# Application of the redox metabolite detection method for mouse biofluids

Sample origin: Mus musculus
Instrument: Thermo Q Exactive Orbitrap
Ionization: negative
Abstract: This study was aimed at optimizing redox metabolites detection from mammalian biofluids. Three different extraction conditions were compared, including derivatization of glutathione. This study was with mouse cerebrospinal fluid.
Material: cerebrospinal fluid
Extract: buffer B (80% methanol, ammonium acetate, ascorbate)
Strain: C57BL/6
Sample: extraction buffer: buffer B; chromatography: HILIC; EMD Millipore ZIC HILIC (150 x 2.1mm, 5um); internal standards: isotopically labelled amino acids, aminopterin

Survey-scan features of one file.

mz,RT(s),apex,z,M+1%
426.861,5,2.6e4,-,-
93.019,6,3.4e4,-,-
400.869,8,2.4e4,-,-
170.010,8,2.2e4,-,-
395.969,17,4.4e4,-,-
199.134,18,2.7e4,-,-
257.982,20,4.4e4,-,-
224.083,20,3.6e4,-,-
396.961,20,2.7e4,-,-
111.046,21,2.8e4,-,-
199.000,21,2.8e4,-,-
145.014,21,2.6e4,-,-
426.938,21,2.3e4,-,-
93.019,23,2.9e4,-,-
123.902,24,4.0e4,-,-
173.119,24,2.2e4,-,-
130.088,26,2.3e4,-,-
117.020,27,1.7e5,-,-
116.934,27,4.4e4,-,-
213.016,27,3.2e4,-,-
93.019,27,2.5e4,-,-
167.994,29,2.3e4,-,-
194.083,30,2.3e4,-,-
96.970,33,2.2e4,-,-
96.978,35,8.3e4,-,-
152.036,41,2.4e4,-,-
111.009,44,1.2e5,-,-
93.019,44,3.4e4,-,-
165.997,44,2.1e4,-,-
116.935,45,4.7e4,-,-
136.041,52,4.1e4,-,-
213.150,53,2.3e4,-,-
138.942,53,2.2e4,-,-
133.066,55,2.2e4,-,-
93.035,59,1.3e5,-,-
244.986,59,4.8e4,-,-
94.984,59,4.0e4,-,-
161.046,59,3.3e4,-,-
93.019,59,3.3e4,-,-
153.093,59,2.4e4,-,-
151.077,59,2.3e4,-,-
257.982,59,2.2e4,-,-
180.034,61,2.9e4,-,-
105.056,64,2.8e4,-,-
178.096,64,2.7e4,-,-
113.097,64,2.3e4,-,-
199.135,68,2.8e4,-,-
101.061,70,1.6e5,-,-
170.083,70,2.2e4,-,-
125.098,70,2.1e4,-,-
166.023,71,2.5e4,-,-
131.072,71,2.3e4,-,-
244.907,73,5.0e4,-,-
224.084,73,2.9e4,-,-
257.982,73,2.6e4,-,-
220.148,76,3.2e4,-,-
125.061,76,2.3e4,-,-
213.017,76,2.3e4,-,-
143.035,77,2.5e4,-,-
133.067,77,2.3e4,-,-
129.093,79,1.5e5,1,9
96.978,79,9.5e4,-,-
132.869,79,2.4e4,-,-
166.055,80,2.0e5,-,-
137.967,82,5.1e4,-,-
94.984,82,4.0e4,-,-
249.172,82,2.5e4,-,-
146.967,83,4.5e4,-,-
141.056,83,2.3e4,-,-
280.904,86,4.0e4,-,-
112.041,86,2.3e4,-,-
145.088,86,2.2e4,-,-
197.959,88,2.6e4,-,-
307.266,88,2.3e4,-,-
213.145,88,2.2e4,-,-
165.020,89,1.9e5,-,-
114.937,89,6.8e4,-,-
107.935,89,2.2e4,-,-
159.067,91,3.1e4,-,-
125.901,91,2.9e4,-,-
294.138,91,2.3e4,-,-
257.984,91,2.3e4,-,-
96.978,92,9.0e4,-,-
128.036,94,1.3e5,-,-
305.214,94,4.0e4,-,-
194.941,94,2.1e4,-,-
140.979,95,1.0e5,-,-
152.037,95,2.9e4,-,-
283.258,97,3.3e4,-,-
252.075,97,2.7e4,-,-
310.883,97,2.6e4,-,-
236.110,97,2.5e4,-,-
188.941,98,1.5e5,-,-
95.983,98,1.4e5,-,-
219.189,98,1.2e5,-,-
122.969,98,1.1e5,-,-
94.986,98,9.9e4,-,-
255.231,98,8.2e4,1,19
255.226,98,5.3e4,-,-
281.245,98,5.1e4,1,24
227.215,98,4.6e4,-,-
325.205,98,3.2e4,-,-
253.233,98,3.0e4,-,-
227.200,98,2.9e4,-,-
325.180,98,2.4e4,-,-
255.253,99,5.7e4,-,-
297.162,100,1.6e5,1,13
101.063,100,1.4e5,-,-
87.047,100,1.3e5,-,-
111.010,100,1.1e5,-,-
135.946,100,8.9e4,-,-
198.959,100,6.6e4,-,-
135.969,100,3.7e4,-,-
137.942,100,3.7e4,-,-
194.911,100,3.4e4,-,-
309.288,100,2.9e4,-,-
156.945,100,2.8e4,-,-
166.045,100,2.7e4,-,-
321.219,100,2.5e4,-,-
238.135,100,2.4e4,-,-
252.080,100,2.3e4,-,-
281.271,101,3.7e4,-,-
282.259,101,2.3e5,-,-
76.972,101,2.2e5,-,-
293.183,101,1.8e5,-,-
117.022,101,1.5e5,-,-
129.023,101,1.4e5,-,-
197.991,101,1.3e5,-,-
94.980,101,1.2e5,-,-
219.171,101,5.2e4,-,-
94.989,101,4.1e4,-,-
94.975,101,3.2e4,-,-
249.176,101,2.3e4,-,-
87.047,103,1.5e5,-,-
95.982,103,1.3e5,-,-
162.961,103,8.6e4,-,-
94.987,103,7.0e4,-,-
185.159,103,6.6e4,-,-
133.088,103,6.4e4,-,-
94.977,103,4.2e4,-,-
281.242,103,3.8e4,-,-
255.222,103,3.4e4,-,-
161.048,103,3.0e4,-,-
93.020,103,2.9e4,-,-
187.102,103,2.9e4,-,-
207.017,103,2.8e4,-,-
199.102,103,2.6e4,-,-
187.064,103,2.5e4,-,-
197.961,103,2.2e4,-,-
166.055,106,1.7e5,-,-
239.203,106,5.6e4,-,-
294.181,106,4.5e4,-,-
180.037,106,2.7e4,-,-
121.042,106,2.5e4,-,-
145.016,106,2.4e4,-,-
220.939,107,6.0e4,-,-
169.100,107,3.8e4,-,-
184.969,107,3.8e4,-,-
198.006,107,2.8e4,-,-
135.032,109,2.2e5,-,-
297.155,109,1.4e5,-,-
96.979,109,1.0e5,-,-
206.951,109,9.7e4,-,-
179.990,109,8.4e4,-,-
204.914,109,6.5e4,-,-
146.967,109,5.4e4,-,-
147.031,110,1.3e5,-,-
197.988,110,1.3e5,-,-
128.037,110,1.1e5,-,-
435.963,110,6.2e4,-,-
313.082,110,4.1e4,-,-
150.004,110,3.8e4,-,-
298.929,110,3.7e4,-,-
298.962,110,3.4e4,-,-
298.968,110,2.7e4,-,-
92.026,110,2.5e4,-,-
671.994,110,2.2e4,-,-
145.089,110,2.1e4,-,-
159.105,112,2.4e4,-,-
267.147,112,2.2e4,-,-
177.093,113,1.7e5,1,13
87.046,113,1.7e5,-,-
298.939,113,1.4e5,-,-
96.978,113,9.1e4,-,-
280.955,113,7.5e4,-,-
266.153,113,5.6e4,-,-
334.899,113,3.9e4,-,-
283.258,113,3.2e4,-,-
105.057,113,2.7e4,-,-
79.958,113,2.6e4,-,-
149.063,113,2.3e4,-,-
309.176,115,5.3e4,-,-
394.969,115,1.2e5,1,13
196.012,115,4.3e4,-,-
93.019,115,2.5e4,-,-
392.094,115,2.5e4,-,-
437.245,116,6.1e4,-,-
360.891,116,4.6e4,-,-
94.994,116,3.4e4,-,-
124.042,116,2.5e4,-,-
374.076,118,1.8e5,1,18
239.062,118,1.5e5,-,-
244.907,118,4.7e4,-,-
236.098,118,3.7e4,-,-
220.148,118,3.7e4,-,-
207.140,118,3.1e4,-,-
194.941,118,2.6e4,-,-
149.099,118,2.2e4,-,-
135.031,119,2.2e5,-,-
163.063,119,9.3e4,-,-
205.161,119,9.0e4,1,16
235.123,119,6.4e4,-,-
93.019,119,2.9e4,-,-
165.998,119,2.3e4,-,-
221.183,119,2.2e4,-,-
100.986,121,2.1e5,-,-
257.032,121,1.1e5,1,19
337.208,121,2.8e4,-,-
191.021,121,2.7e4,-,-
269.141,121,2.6e4,-,-
394.967,122,9.8e4,-,-
273.027,122,5.0e4,-,-
275.014,122,2.5e4,-,-
115.041,124,1.1e5,-,-
331.033,124,8.0e4,-,-
199.026,124,6.8e4,-,-
145.125,124,4.7e4,-,-
96.978,125,1.1e5,-,-
254.032,125,5.1e4,-,-
319.902,125,2.4e4,-,-
192.104,125,2.2e4,-,-
166.056,127,2.0e5,-,-
117.020,127,1.6e5,-,-
129.020,127,1.2e5,-,-
316.042,127,3.8e4,1,29
317.054,127,3.7e4,-,-
138.057,127,2.5e4,-,-
313.059,128,1.6e5,1,15
243.016,128,2.2e5,1,13
94.983,128,1.8e5,-,-
140.979,128,1.0e5,-,-
149.011,128,7.7e4,-,-
320.898,128,7.4e4,-,-
136.975,128,3.1e4,-,-
180.991,128,2.8e4,-,-
194.084,128,2.7e4,-,-
223.136,128,2.6e4,-,-
312.916,128,2.4e4,-,-
224.029,128,2.4e4,-,-
227.209,128,2.2e4,-,-
285.027,130,1.6e5,1,12
269.250,130,1.6e5,-,-
261.151,130,1.1e5,-,-
459.330,130,9.0e4,-,-
166.041,130,7.7e4,-,-
258.923,130,6.8e4,-,-
298.916,130,6.6e4,-,-
367.361,130,3.5e4,-,-
353.203,130,3.4e4,-,-
294.136,130,2.4e4,-,-
125.901,130,2.3e4,-,-
236.107,130,2.2e4,-,-
89.025,131,2.3e5,-,-
293.178,131,1.7e5,-,-
101.062,131,1.6e5,-,-
95.981,131,1.5e5,-,-
137.968,131,5.6e4,-,-
242.222,131,5.5e4,-,-
146.026,131,4.2e4,-,-
169.124,131,4.1e4,-,-
276.933,131,3.5e4,-,-
200.058,131,3.5e4,-,-
244.987,131,3.3e4,-,-
309.282,131,3.1e4,-,-
173.119,131,3.0e4,-,-
166.024,131,2.7e4,-,-
166.958,131,2.6e4,-,-
209.057,131,2.2e4,-,-
168.083,133,1.3e5,-,-
128.036,133,1.3e5,-,-
238.037,133,7.4e4,-,-
141.093,133,4.7e4,-,-
199.099,133,4.4e4,-,-
159.067,133,3.2e4,-,-
270.063,134,1.0e5,-,-
227.021,134,2.9e4,-,-
242.177,134,2.1e5,1,17
207.059,134,5.2e4,-,-
191.109,134,2.5e4,-,-
330.048,134,2.2e4,-,-
299.079,136,6.1e4,-,-
283.047,136,2.6e4,-,-
89.043,136,2.5e4,-,-
275.014,136,2.3e4,-,-
105.056,136,2.1e4,-,-
156.007,137,1.9e5,-,-
130.096,137,3.1e4,-,-
149.098,137,2.7e4,-,-
227.130,137,2.1e4,-,-
259.047,139,2.1e5,1,13
158.047,139,7.7e4,-,-
72.993,139,4.6e4,-,-
163.114,139,3.9e4,-,-
171.031,139,3.8e4,-,-
185.119,139,3.8e4,-,-
173.010,139,3.2e4,-,-
153.093,139,2.9e4,-,-
404.086,139,2.7e4,-,-
133.015,139,2.4e4,-,-
121.041,139,2.3e4,-,-
125.098,139,2.2e4,-,-
262.058,140,8.6e4,-,-
213.187,140,7.1e4,-,-
96.985,140,3.7e4,-,-
244.048,140,3.5e4,-,-
166.015,140,3.4e4,-,-
238.129,140,3.0e4,-,-
197.959,140,2.1e4,-,-
184.026,142,9.1e4,1,22
182.010,142,8.5e4,-,-
287.042,142,7.6e4,-,-
200.175,142,7.5e4,-,-
152.000,142,6.7e4,-,-
170.029,142,6.4e4,-,-
289.058,142,5.1e4,-,-
127.077,142,4.3e4,-,-
202.037,142,3.6e4,-,-
271.047,142,3.5e4,-,-
240.016,142,2.8e4,-,-
211.135,142,2.7e4,-,-
398.076,142,2.7e4,-,-
252.075,142,2.5e4,-,-
153.993,142,2.4e4,-,-
214.037,143,2.1e5,1,9
156.031,143,1.5e5,-,-
207.013,143,1.0e5,-,-
168.031,143,6.6e4,-,-
188.058,143,4.7e4,-,-
182.990,143,4.3e4,-,-
365.075,143,2.9e4,-,-
268.238,143,2.5e4,-,-
307.266,143,2.2e4,-,-
226.037,145,1.2e5,-,-
333.048,145,1.2e5,1,15
96.978,145,1.1e5,-,-
199.026,145,6.0e4,-,-
286.058,145,4.4e4,-,-
298.158,145,3.3e4,-,-
127.041,145,2.9e4,-,-
490.415,145,2.6e4,-,-
234.159,145,2.6e4,-,-
254.068,145,2.4e4,-,-
297.282,145,2.3e4,-,-
221.156,145,2.3e4,-,-
132.869,145,2.3e4,-,-
298.058,146,4.8e4,-,-
187.026,146,2.0e5,-,-
186.042,146,1.7e5,-,-
172.959,146,1.6e5,-,-
274.058,146,1.6e5,1,11
258.063,146,1.5e5,1,13
293.053,146,1.5e5,-,-
196.026,146,1.2e5,-,-
213.965,146,1.1e5,-,-
112.986,146,1.1e5,-,-
193.026,146,1.0e5,-,-
157.088,146,9.2e4,-,-
154.089,146,7.4e4,-,-
309.103,146,6.6e4,-,-
225.188,146,5.3e4,-,-
183.104,146,4.1e4,-,-
198.042,146,4.0e4,-,-
152.036,146,3.9e4,-,-
159.104,146,3.6e4,-,-
378.046,146,3.5e4,-,-
344.064,146,3.5e4,-,-
132.931,146,3.3e4,-,-
124.989,146,3.3e4,-,-
300.037,146,3.1e4,-,-
407.085,146,2.9e4,-,-
314.053,146,2.8e4,-,-
210.042,146,2.8e4,-,-
249.172,146,2.7e4,-,-
139.041,146,2.6e4,-,-
360.059,146,2.5e4,-,-
126.020,146,2.3e4,-,-
123.009,146,2.2e4,-,-
402.106,147,2.3e4,-,-
237.126,148,2.2e5,-,-
99.009,148,1.8e5,-,-
147.031,148,1.3e5,-,-
145.015,148,1.0e5,-,-
149.061,148,6.3e4,-,-
257.031,148,5.7e4,1,17
121.041,148,5.0e4,-,-
169.015,148,4.9e4,-,-
234.063,148,4.9e4,-,-
183.042,148,4.8e4,-,-
281.079,148,3.4e4,-,-
344.122,148,2.9e4,-,-
